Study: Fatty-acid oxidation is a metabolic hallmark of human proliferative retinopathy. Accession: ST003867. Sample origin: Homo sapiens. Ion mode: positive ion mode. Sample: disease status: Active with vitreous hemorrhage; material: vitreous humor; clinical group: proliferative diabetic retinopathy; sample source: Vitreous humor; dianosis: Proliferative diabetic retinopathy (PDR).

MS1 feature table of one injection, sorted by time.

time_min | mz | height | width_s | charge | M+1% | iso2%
10.39 | 125.986 | 1.8e6 | 4 | - | - | -
10.39 | 118.065 | 7.3e5 | 37 | - | - | -
10.40 | 176.147 | 7.4e5 | 6 | 1 | 3 | -
10.40 | 197.126 | 1.4e5 | 6 | - | - | -
10.41 | 130.086 | 4.0e5 | 7 | - | - | -
10.42 | 236.080 | 1.7e5 | 6 | - | - | -
10.42 | 252.134 | 1.3e5 | 7 | 1 | 16 | -
10.43 | 198.124 | 1.2e6 | 5 | 1 | 9 | -
10.43 | 220.106 | 6.8e5 | 5 | 1 | 8 | -
10.43 | 154.134 | 2.6e5 | 5 | 1 | 6 | 6
10.46 | 125.986 | 1.7e6 | 6 | - | - | -
10.48 | 114.091 | 8.0e5 | 200 | - | - | -
10.49 | 104.107 | 1.2e6 | 3 | 1 | 6 | -
10.50 | 84.960 | 4.4e5 | 16 | - | - | -
10.50 | 296.066 | 2.3e5 | 5 | - | - | -
10.51 | 214.084 | 1.3e5 | 15 | - | - | -
10.52 | 170.092 | 1.7e6 | 20 | - | - | -
10.52 | 217.107 | 8.2e5 | 17 | - | - | -
10.52 | 149.023 | 7.6e5 | 17 | - | - | -
10.52 | 113.107 | 3.3e5 | 8 | 1 | 7 | -
10.52 | 192.074 | 1.7e5 | 18 | 1 | 9 | -
10.52 | 173.081 | 1.2e5 | 133 | - | - | -
10.56 | 175.119 | 4.9e5 | 48 | - | - | -
10.58 | 125.986 | 1.7e6 | 5 | - | - | -
10.58 | 164.074 | 2.4e5 | 8 | - | - | -
10.60 | 102.055 | 1.7e5 | 8 | - | - | -
10.61 | 217.107 | 7.2e5 | 8 | - | - | -
10.63 | 214.084 | 1.2e5 | 14 | - | - | -
10.68 | 125.986 | 1.6e6 | 10 | - | - | -
10.76 | 159.149 | 1.5e5 | 6 | - | - | -
10.77 | 260.197 | 2.0e5 | 6 | 1 | 14 | -
10.78 | 125.986 | 1.5e6 | 3 | - | - | -
10.82 | 214.084 | 1.2e5 | 5 | - | - | -
10.84 | 217.107 | 6.7e5 | 7 | - | - | -
10.85 | 483.937 | 1.2e5 | 4 | - | - | -
10.88 | 125.986 | 1.6e6 | 4 | - | - | -
10.88 | 217.107 | 7.0e5 | 4 | - | - | -
10.88 | 214.084 | 1.1e5 | 5 | - | - | -
10.89 | 125.986 | 1.6e6 | 3 | - | - | -
10.92 | 125.986 | 1.6e6 | 6 | - | - | -
10.94 | 118.065 | 7.4e5 | 28 | - | - | -
10.94 | 214.084 | 1.3e5 | 5 | - | - | -
10.95 | 141.000 | 1.1e6 | 25 | - | - | -
10.95 | 216.085 | 7.7e5 | 219 | - | - | -
10.95 | 217.107 | 7.2e5 | 2 | - | - | -
10.95 | 246.181 | 3.1e5 | 5 | 1 | 12 | -
10.97 | 214.085 | 1.3e5 | 13 | - | - | -
11.05 | 205.155 | 1.1e6 | 8 | 1 | 9 | -
11.08 | 141.000 | 9.9e5 | 8 | - | - | -
11.08 | 217.107 | 7.5e5 | 8 | - | - | -
11.10 | 125.986 | 1.5e6 | 3 | - | - | -
11.15 | 217.107 | 6.8e5 | 4 | - | - | -
11.17 | 217.107 | 7.2e5 | 5 | - | - | -
11.24 | 214.084 | 1.3e5 | 12 | - | - | -
11.29 | 141.000 | 9.8e5 | 13 | - | - | -
11.30 | 129.102 | 3.0e5 | 8 | 1 | 7 | 5
11.31 | 84.960 | 4.1e5 | 29 | - | - | -
11.32 | 125.986 | 1.5e6 | 7 | - | - | -
11.36 | 182.985 | 6.0e5 | 51 | - | - | -
11.36 | 214.084 | 1.3e5 | 20 | - | - | -
11.37 | 125.986 | 1.5e6 | 9 | - | - | -
11.38 | 211.019 | 1.1e5 | 103 | - | - | -
11.39 | 190.163 | 7.6e5 | 7 | 1 | 5 | -
11.41 | 217.107 | 7.8e5 | 8 | - | - | -
11.41 | 130.086 | 3.3e5 | 8 | - | - | -
11.50 | 125.986 | 1.5e6 | 6 | - | - | -
11.50 | 217.107 | 6.4e5 | 2 | - | - | -
11.54 | 217.107 | 7.3e5 | 3 | - | - | -
11.55 | 214.085 | 1.2e5 | 18 | - | - | -
11.60 | 217.107 | 7.3e5 | 16 | - | - | -
11.68 | 179.128 | 2.8e5 | 6 | 2 | 18 | -
11.68 | 357.250 | 1.4e5 | 6 | 1 | 20 | -
11.70 | 214.084 | 1.2e5 | 10 | - | - | -
11.70 | 125.986 | 1.4e6 | 13 | - | - | -
11.70 | 84.960 | 4.1e5 | 9 | - | - | -
11.73 | 144.982 | 6.5e5 | 28 | - | - | -
11.74 | 182.985 | 7.5e5 | 27 | - | - | -
11.78 | 118.065 | 7.1e5 | 40 | - | - | -
11.84 | 173.081 | 1.0e5 | 19 | - | - | -
11.85 | 184.073 | 2.8e5 | 28 | - | - | -
11.87 | 141.000 | 1.0e6 | 13 | - | - | -
11.87 | 214.095 | 1.4e5 | 85 | - | - | -
11.89 | 214.085 | 9.8e4 | 10 | - | - | -
11.91 | 84.960 | 4.1e5 | 18 | - | - | -
11.91 | 214.084 | 1.3e5 | 13 | - | - | -
11.93 | 182.985 | 8.1e5 | 9 | - | - | -
12.00 | 125.986 | 1.4e6 | 14 | - | - | -
12.00 | 214.084 | 1.3e5 | 10 | - | - | -
12.01 | 141.000 | 1.1e6 | 24 | - | - | -
12.01 | 217.107 | 7.5e5 | 7 | - | - | -
12.04 | 173.081 | 1.0e5 | 21 | - | - | -
12.16 | 214.085 | 9.9e4 | 5 | - | - | -
12.18 | 214.095 | 1.4e5 | 78 | 1 | 10 | -
12.19 | 118.065 | 7.5e5 | 115 | - | - | -
12.21 | 84.960 | 3.9e5 | 7 | - | - | -
12.21 | 214.084 | 1.3e5 | 15 | - | - | -
12.24 | 217.107 | 7.1e5 | 10 | - | - | -
12.25 | 125.986 | 1.3e6 | 8 | - | - | -
12.28 | 144.982 | 6.7e5 | 35 | - | - | -
12.31 | 217.107 | 6.7e5 | 2 | - | - | -
